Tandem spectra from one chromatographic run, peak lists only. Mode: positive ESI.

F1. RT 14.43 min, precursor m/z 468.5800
85.0638,21.8 101.0445,7.2 102.0651,21.0 116.0795,9.2 132.0018,100.0 135.0263,23.1 317.6652,7.0 329.2051,31.3 349.6590,12.4 380.0946,6.2 381.1384,6.3 408.1281,11.8 409.2131,9.0 410.1426,8.1 433.3376,5.1 450.2117,18.4 451.3269,94.8 459.3005,4.9

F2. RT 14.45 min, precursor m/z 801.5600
219.1643,100.0 560.3695,4.4 671.5073,4.2 716.9219,7.5 728.3377,11.1 741.5648,5.6 783.6935,20.2 784.6118,40.9

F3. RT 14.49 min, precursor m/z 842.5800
263.2741,18.6 479.3743,48.5 480.4498,49.9 533.3090,48.5 739.2509,28.4 743.6650,25.4 757.3422,20.2 768.6093,21.6 779.3811,44.3 782.4626,49.0 784.5970,30.4 785.3452,21.6 787.1282,26.6 796.4835,42.5 811.0792,18.3 820.5971,43.6 824.5618,100.0 825.7131,24.9

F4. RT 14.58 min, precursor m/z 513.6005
213.1255,100.0 513.6010,25.6

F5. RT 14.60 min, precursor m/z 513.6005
213.1295,100.0 214.1360,4.1

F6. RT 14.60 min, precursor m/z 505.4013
266.2504,63.7 278.2656,58.4 284.2383,77.9 315.8333,73.4 385.2792,100.0 407.2553,91.5 438.1377,63.8 462.1138,68.4 471.2883,60.0

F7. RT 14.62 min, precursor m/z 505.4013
319.1983,7.5 375.2074,9.7 391.1816,11.5 405.1180,13.6 407.3691,7.4 417.2789,7.4 431.2461,9.8 443.2276,16.6 445.2520,28.1 446.1788,12.4 447.2322,19.9 448.0721,9.9 461.2121,9.9 463.1404,7.3 469.5684,14.3 487.3965,100.0 488.3895,38.4 497.0753,54.1

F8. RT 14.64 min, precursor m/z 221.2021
109.1353,8.0 123.1200,6.6 125.1330,6.2 133.1003,8.0 139.0908,5.7 147.1200,8.2 151.1546,6.2 163.0114,15.7 175.1353,29.4 177.0315,12.7 179.1334,13.4 193.2203,13.1 194.1430,4.0 203.1695,100.0 204.2014,8.2

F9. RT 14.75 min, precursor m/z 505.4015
314.9696,15.0 330.3954,18.0 375.2404,23.0 385.2984,18.0 417.1906,23.4 420.0980,16.3 420.9903,31.3 431.2726,19.4 445.2421,87.9 446.1179,19.4 447.1120,44.1 449.2317,18.5 461.2415,15.5 469.3389,20.7 486.8116,61.9 487.4130,100.0 488.4196,70.8 497.0402,93.1

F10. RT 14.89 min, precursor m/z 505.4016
199.1467,7.4 291.0617,6.1 345.1605,7.4 355.1122,6.5 375.2746,12.8 417.1770,8.9 420.1867,16.2 423.1199,5.9 429.1398,6.5 431.2055,13.6 445.1897,24.7 446.1731,9.8 447.1537,12.4 461.4806,10.8 468.4784,7.2 487.4381,59.4 488.4053,29.8 496.9026,100.0

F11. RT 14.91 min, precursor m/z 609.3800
91.9150,5.3 133.9613,6.1 135.0809,23.3 183.9129,5.3 213.8019,6.3 307.1098,10.5 327.0592,8.4 363.1730,100.0 419.2372,40.6 466.0016,6.2 519.2993,6.0

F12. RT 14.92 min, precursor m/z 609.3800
363.0922,19.0 419.2417,65.0 423.2506,12.4 435.2280,10.8 449.3077,10.6 451.1948,13.3 475.3559,100.0 477.2999,11.5 479.3569,27.5 523.7531,14.7 549.1243,82.8 550.4602,16.1 551.2535,47.0 553.3831,36.8 565.1052,16.6 573.2341,11.7 591.2774,86.3 592.5333,30.2

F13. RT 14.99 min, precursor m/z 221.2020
113.1153,6.7 123.0825,10.4 133.1549,4.6 136.1603,8.9 147.1230,6.0 161.1555,14.7 162.0103,5.2 163.2000,20.9 165.1322,8.6 175.1518,18.3 179.1438,16.6 185.1671,6.7 203.1473,100.0 204.0450,11.1

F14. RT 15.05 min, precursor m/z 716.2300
149.0457,8.1 223.0645,12.2 225.0442,6.2 237.0804,52.1 266.9999,6.3 281.0525,19.1 285.0108,13.8 297.0853,5.2 299.0628,12.0 341.0193,35.8 355.0714,100.0 359.0301,31.1 371.1029,13.9 429.0906,27.6

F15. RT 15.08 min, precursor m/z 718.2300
297.0485,6.6 355.1138,4.9 356.1729,5.3 357.1490,8.0 371.0748,6.7 373.0626,11.9 429.0652,11.5 430.0215,10.5 431.0181,26.9 445.1085,9.3 446.0728,7.0 447.1064,23.3 521.0861,5.1 653.1800,9.2 667.8167,9.3 669.0710,100.0 683.1948,32.9 700.7911,6.0

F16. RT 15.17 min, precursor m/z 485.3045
123.0420,100.0 164.9213,95.8 181.0836,80.7 195.1009,65.2 197.0805,36.0 209.0809,39.4 223.0936,51.5 251.1259,41.6 253.1463,61.0 256.2627,93.1 325.1644,48.4 329.1714,53.7 353.1922,75.8 397.2325,44.3 418.7912,37.3 425.1749,61.5 425.2398,45.8 440.9698,35.5

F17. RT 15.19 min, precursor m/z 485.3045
223.0378,11.5 239.1444,12.8 295.0472,16.6 297.0346,13.9 339.1072,13.8 353.2827,17.5 355.1881,32.2 359.2824,16.6 371.2730,11.3 397.2191,16.0 411.0249,13.2 425.3413,52.8 426.6595,27.1 427.3900,27.1 429.0952,11.3 449.2924,13.1 467.2269,100.0 468.3217,39.4

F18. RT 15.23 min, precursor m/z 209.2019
113.0852,7.6 135.0972,6.1 139.1712,17.5 149.0205,35.7 151.1142,13.3 152.1204,33.2 153.1753,12.4 163.1234,10.0 167.1314,39.5 167.9935,4.4 181.2327,5.9 182.1946,46.6 191.1126,100.0 192.1149,23.7

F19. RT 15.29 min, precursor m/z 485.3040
97.0703,31.0 123.0422,57.6 164.9212,49.9 181.0838,100.0 183.0630,40.1 195.0999,64.5 216.9810,34.6 237.1097,49.7 245.0704,29.1 255.1201,31.6 256.2661,53.9 274.8747,34.2 329.1728,63.5 353.1963,71.2 373.2870,32.9 381.1994,33.7 405.9282,34.0 425.1890,42.9

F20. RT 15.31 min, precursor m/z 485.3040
253.1715,13.9 325.2480,16.5 353.2395,44.8 355.1352,24.7 385.1531,13.9 397.2609,36.8 411.3420,26.2 425.0389,90.5 425.9609,21.3 427.2120,40.6 439.3049,16.3 440.8985,21.2 449.0457,21.7 450.2412,14.4 466.4688,28.2 467.3570,100.0 468.4347,36.1 476.3178,13.8

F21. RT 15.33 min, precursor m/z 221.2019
109.0904,6.9 111.1400,6.6 161.0651,18.1 162.0527,6.0 163.1326,12.3 165.0901,6.2 175.1256,28.0 177.1738,5.8 179.1587,29.8 185.1141,5.7 193.1597,10.0 203.1404,100.0 203.9942,11.6

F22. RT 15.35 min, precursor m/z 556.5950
133.0866,5.1 194.0971,75.4 195.1032,28.1 213.1145,4.3 223.0981,6.5 237.1033,100.0 238.0878,25.6 239.0932,30.9 256.1200,74.7

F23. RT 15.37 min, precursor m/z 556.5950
194.1263,20.3 195.1084,5.8 223.0826,4.1 237.0691,59.1 238.0722,14.3 239.1296,7.9 256.1089,100.0 257.1825,8.1 371.1033,5.1 425.3148,4.8 471.1805,6.2 496.0291,7.2 497.1417,6.8 499.1643,6.9 513.3131,4.3 521.4154,6.5 538.4415,9.0 539.4188,69.2

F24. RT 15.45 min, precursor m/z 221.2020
113.1413,6.1 119.1339,5.7 125.1396,12.3 149.1272,5.1 161.2054,23.7 163.1864,21.1 165.1420,12.9 175.2032,14.5 177.1702,7.6 193.2018,20.0 203.1608,100.0 204.2190,7.7

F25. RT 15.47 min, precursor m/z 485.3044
195.0927,15.2 295.0972,15.2 297.0629,17.8 311.1463,23.9 313.2285,21.0 339.1588,21.1 353.2939,16.7 355.1817,34.9 359.1587,17.2 397.2448,33.3 411.2832,21.9 425.2401,64.9 426.2820,13.9 427.1546,30.7 449.2238,14.2 467.3966,100.0 468.3329,35.7 476.8219,17.7

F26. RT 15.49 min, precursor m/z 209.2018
124.1615,12.2 133.1008,5.9 135.0585,7.8 139.0763,29.5 149.0118,46.5 151.1791,16.1 153.1877,13.0 163.1839,11.1 166.1310,4.2 167.0797,45.6 181.1710,4.8 182.2252,54.1 191.0957,100.0 192.1642,23.7

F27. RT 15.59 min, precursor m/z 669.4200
311.2981,14.4 419.2811,8.9 469.4422,19.3 507.3697,12.9 539.1934,25.2 569.4287,11.1 579.4149,10.3 581.4038,15.2 584.4559,12.8 606.4893,10.0 609.3964,40.9 611.4331,100.0 613.3893,13.8 624.8292,10.1 625.5663,11.1 632.9434,16.0 633.6027,10.8 651.3162,32.2

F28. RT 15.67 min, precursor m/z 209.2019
100.1201,11.5 121.1512,4.1 123.1146,5.9 149.1544,44.2 151.1576,16.7 152.1354,41.6 163.1235,15.3 165.1167,4.6 166.1611,6.9 167.1238,48.7 191.1165,100.0 192.2457,22.0

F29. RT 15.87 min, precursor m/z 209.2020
113.0653,7.0 123.0918,7.9 135.1624,6.5 149.0689,51.0 151.1191,12.1 152.1241,37.5 153.1839,16.5 163.0755,8.6 167.1612,46.0 182.2025,59.9 191.0971,100.0

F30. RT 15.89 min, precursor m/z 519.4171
311.1774,9.5 387.2480,9.2 399.2093,7.9 433.3102,8.5 443.2087,10.2 445.3012,15.9 457.3362,7.5 458.5013,8.1 459.2216,38.0 460.1259,12.3 461.2668,48.3 475.2538,8.2 476.2333,12.5 483.6962,9.5 484.3453,9.4 501.3513,100.0 502.5180,45.8 510.7784,11.0

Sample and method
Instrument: LTQ Velos ETD
Preparation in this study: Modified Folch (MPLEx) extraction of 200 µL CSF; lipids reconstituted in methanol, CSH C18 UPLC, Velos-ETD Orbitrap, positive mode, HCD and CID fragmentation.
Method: lipidomics LC-MS/MS positive mode
Run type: pooled QC
Project: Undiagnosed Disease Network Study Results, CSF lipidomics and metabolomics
